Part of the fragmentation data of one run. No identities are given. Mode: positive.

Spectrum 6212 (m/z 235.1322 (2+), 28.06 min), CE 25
strong (>30%): 73.0289 82.8753 134.1937 145.3649 173.5461 194.2003 195.0876 202.0777 266.2853 287.7853 306.9601 390.1265 397.0023
medium (5-30%): 70.8343 89.1839 122.5811 122.7135 170.2283

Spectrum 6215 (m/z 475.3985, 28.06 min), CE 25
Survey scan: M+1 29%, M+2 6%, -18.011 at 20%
strong (>30%): 171.0139 239.1129 475.4001
medium (5-30%): 155.0190 172.0136 194.0300 223.1182 262.1291 391.3062 392.3082 407.3006
weak (<5%): 202.0777 240.1136 414.3225 457.3908

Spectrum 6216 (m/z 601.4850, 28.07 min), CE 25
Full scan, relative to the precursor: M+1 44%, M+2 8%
strong (>30%): 601.4869
medium (5-30%): 213.0066 214.9858 229.0014
weak (<5%): 150.9341 197.0116 198.9909 202.0777 210.9905 230.0018 247.0121 267.0900 281.1057 283.0850 297.1007 299.0798 435.2780 486.3687

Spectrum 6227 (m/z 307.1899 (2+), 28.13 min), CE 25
strong (>30%): 173.5476 185.8072 202.0777 247.3398 286.4099 341.9656
medium (5-30%): 83.0334 88.8966 92.2561 147.3973 157.2433 169.5345 175.2514 200.5653 204.7092 232.8239 477.6216 570.6075

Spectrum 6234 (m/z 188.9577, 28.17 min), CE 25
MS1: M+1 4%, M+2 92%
strong (>30%): 106.9045 147.9310
medium (5-30%): 165.9417

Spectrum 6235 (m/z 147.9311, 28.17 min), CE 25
strong (>30%): 64.9273 123.9642
medium (5-30%): 105.9537
weak (<5%): 101.0600 124.9674

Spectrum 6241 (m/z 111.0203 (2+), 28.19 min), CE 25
strong (>30%): 69.0448 88.0043
medium (5-30%): 63.4555 64.6789 85.3814 88.5033 94.6585 97.0095 99.5121 108.5172 115.9640 133.9745 150.9304 150.9410 202.0777
weak (<5%): 61.5195 67.2592 95.8572

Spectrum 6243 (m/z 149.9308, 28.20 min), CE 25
strong (>30%): 55.7105 55.9755 57.2689 58.7801 64.1497 64.6978 66.3101 68.4096 81.2972 96.3640 108.5924 123.6876

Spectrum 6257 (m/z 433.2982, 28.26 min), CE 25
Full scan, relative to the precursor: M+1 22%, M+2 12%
strong (>30%): 229.0014 393.2980 433.2988
medium (5-30%): 197.0117 202.0777 213.0067 214.9861 222.0071 232.9967 247.0118 252.0174 267.0899 281.1059 283.0840 297.0996 317.0928 378.2175
weak (<5%): 249.7211

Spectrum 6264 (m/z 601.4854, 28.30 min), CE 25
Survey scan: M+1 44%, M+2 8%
strong (>30%): 229.0015 601.4880
medium (5-30%): 197.0116 213.0065 214.9858 267.0901 281.1059 283.0853 486.3685
weak (<5%): 175.0730 198.9908 202.0777 230.0017 230.9810 247.0122 297.1010 299.0802 435.2790

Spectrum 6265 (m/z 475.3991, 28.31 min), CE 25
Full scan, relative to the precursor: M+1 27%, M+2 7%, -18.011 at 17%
strong (>30%): 171.0139
medium (5-30%): 153.0034 155.0190 172.0138 173.0109 221.1024 223.1181 239.1130 391.3051 392.3076 475.3992
weak (<5%): 154.0028 194.0300 202.0777 240.1144 458.3920

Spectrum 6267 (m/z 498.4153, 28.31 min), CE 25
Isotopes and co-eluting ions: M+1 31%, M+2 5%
strong (>30%): 171.0138 239.1129 475.3993
medium (5-30%): 155.0190 172.0137 178.0349 194.0299 223.1181 262.1289 391.3055 476.4017
weak (<5%): 407.3003

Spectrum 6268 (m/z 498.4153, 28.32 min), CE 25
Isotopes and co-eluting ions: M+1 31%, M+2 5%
strong (>30%): 171.0139 239.1129 475.3995 476.4019
medium (5-30%): 153.0034 155.0191 172.0137 173.0108 194.0299 221.1024 223.1181 240.1139 391.3056 392.3080 407.3004 457.3892 458.3915 477.4003

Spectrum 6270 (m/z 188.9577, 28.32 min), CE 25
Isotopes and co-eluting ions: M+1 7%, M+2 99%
strong (>30%): 106.9045 147.9310
medium (5-30%): 165.9416 188.9573

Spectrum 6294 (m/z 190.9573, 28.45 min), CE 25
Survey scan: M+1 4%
strong (>30%): 108.9042 149.9306
medium (5-30%): 167.9414

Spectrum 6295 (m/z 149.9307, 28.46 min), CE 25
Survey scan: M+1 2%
strong (>30%): 53.0195 53.5043 61.4731 66.3893 76.4838 84.9839 85.0267 103.4256

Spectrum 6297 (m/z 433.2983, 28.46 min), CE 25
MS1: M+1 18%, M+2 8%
strong (>30%): 393.2981 433.2987
medium (5-30%): 197.0115 202.0777 213.0064 214.9855 229.0015 232.9973 247.0120 252.0177 267.0894 281.1058 283.0840 297.1004 299.0806
weak (<5%): 98.9413 119.9060 253.0186

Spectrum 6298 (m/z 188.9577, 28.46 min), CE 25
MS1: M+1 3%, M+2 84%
strong (>30%): 106.9045 147.9309
medium (5-30%): 165.9417

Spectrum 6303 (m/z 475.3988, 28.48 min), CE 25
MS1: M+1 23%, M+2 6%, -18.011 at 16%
strong (>30%): 171.0140 239.1130
medium (5-30%): 155.0191 172.0137 173.0108 178.0351 194.0300 202.0777 223.1180 240.1145 262.1289 391.3057 392.3089 408.3045 475.3997
weak (<5%): 153.0032

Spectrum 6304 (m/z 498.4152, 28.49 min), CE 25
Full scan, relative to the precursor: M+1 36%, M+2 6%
strong (>30%): 171.0139 239.1129 391.3057 475.3994
medium (5-30%): 153.0034 155.0190 172.0136 194.0300 221.1024 223.1181 240.1138 389.2901 392.3078 407.3005 457.3891 476.4020
weak (<5%): 262.1289 458.3913

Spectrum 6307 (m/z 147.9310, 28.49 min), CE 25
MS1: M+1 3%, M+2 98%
strong (>30%): 64.9272 123.9642
medium (5-30%): 74.0290 86.0568 119.0855 142.0916
weak (<5%): 57.9002 135.0799

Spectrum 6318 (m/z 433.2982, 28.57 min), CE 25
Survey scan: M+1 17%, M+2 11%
strong (>30%): 229.0014 393.2981 433.2986
medium (5-30%): 197.0114 198.9906 202.0777 213.0064 214.9857 247.0120 252.0173 267.0901 281.1058 283.0844 297.1010 299.0786
weak (<5%): 187.9947 365.0223

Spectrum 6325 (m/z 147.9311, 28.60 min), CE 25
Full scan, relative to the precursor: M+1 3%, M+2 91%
strong (>30%): 64.9273 123.9642
medium (5-30%): 105.9539

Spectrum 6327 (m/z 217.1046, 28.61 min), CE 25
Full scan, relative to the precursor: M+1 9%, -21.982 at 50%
strong (>30%): 217.1047
medium (5-30%): 202.0777
weak (<5%): 84.1202 195.9943

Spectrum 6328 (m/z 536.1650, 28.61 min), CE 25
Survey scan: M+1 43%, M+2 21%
strong (>30%): 299.0620
medium (5-30%): 78.0114 90.0149 149.0450 150.9281 150.9348 150.9411 167.0557 202.0777 209.1167 237.1119 281.0509 300.0626 342.1825 344.9767 359.0294 415.0354 503.1062

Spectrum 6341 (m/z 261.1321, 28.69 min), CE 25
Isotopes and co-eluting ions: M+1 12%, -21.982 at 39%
strong (>30%): 261.1309
medium (5-30%): 202.0777
weak (<5%): 58.9126 68.0188 73.0424 105.8574 108.9792

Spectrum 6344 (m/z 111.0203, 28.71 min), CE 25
strong (>30%): 69.0448
medium (5-30%): 51.0604 66.0972 94.9368 97.0096 109.0186

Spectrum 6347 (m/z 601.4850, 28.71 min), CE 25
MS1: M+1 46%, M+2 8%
strong (>30%): 601.4869
medium (5-30%): 229.0015
weak (<5%): 197.0117 198.9907 202.0777 213.0065 214.9858 230.0010 232.9964 238.0018 247.0119 252.0172 267.0902 281.1058 283.0854 297.1008 299.0803 435.2767

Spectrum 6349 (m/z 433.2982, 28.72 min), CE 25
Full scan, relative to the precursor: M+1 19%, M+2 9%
strong (>30%): 213.0065 214.9859 229.0015 393.2975 433.2980
medium (5-30%): 197.0117 198.9910 202.0777 210.9905 230.0018 232.9959 247.0123 267.0897 281.1056 283.0850 297.1002 299.0798
weak (<5%): 230.9805

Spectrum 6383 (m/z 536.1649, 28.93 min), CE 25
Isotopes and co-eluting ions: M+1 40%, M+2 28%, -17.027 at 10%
strong (>30%): 167.0553 299.0619
medium (5-30%): 144.0581 149.0443 150.9317 150.9377 202.0777 209.1176 209.9874 237.1121 239.0955 241.2838 281.0521 293.1747 300.0632 344.9766 415.0375 528.7964

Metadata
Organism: Homo sapiens
Acquired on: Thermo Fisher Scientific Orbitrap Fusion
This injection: clinical group: maternal vitamin D deficient (25-D <20 ng/mL); extract: methanol; material: breast milk; sample source: Maternal Breast Milk MS Ionization; chromatography: Reversed phase; Phenomenex Luna C18 (100 mm x 1 mm, 3-micron, 100 angstrom Pore); vitamin d status: Low
Data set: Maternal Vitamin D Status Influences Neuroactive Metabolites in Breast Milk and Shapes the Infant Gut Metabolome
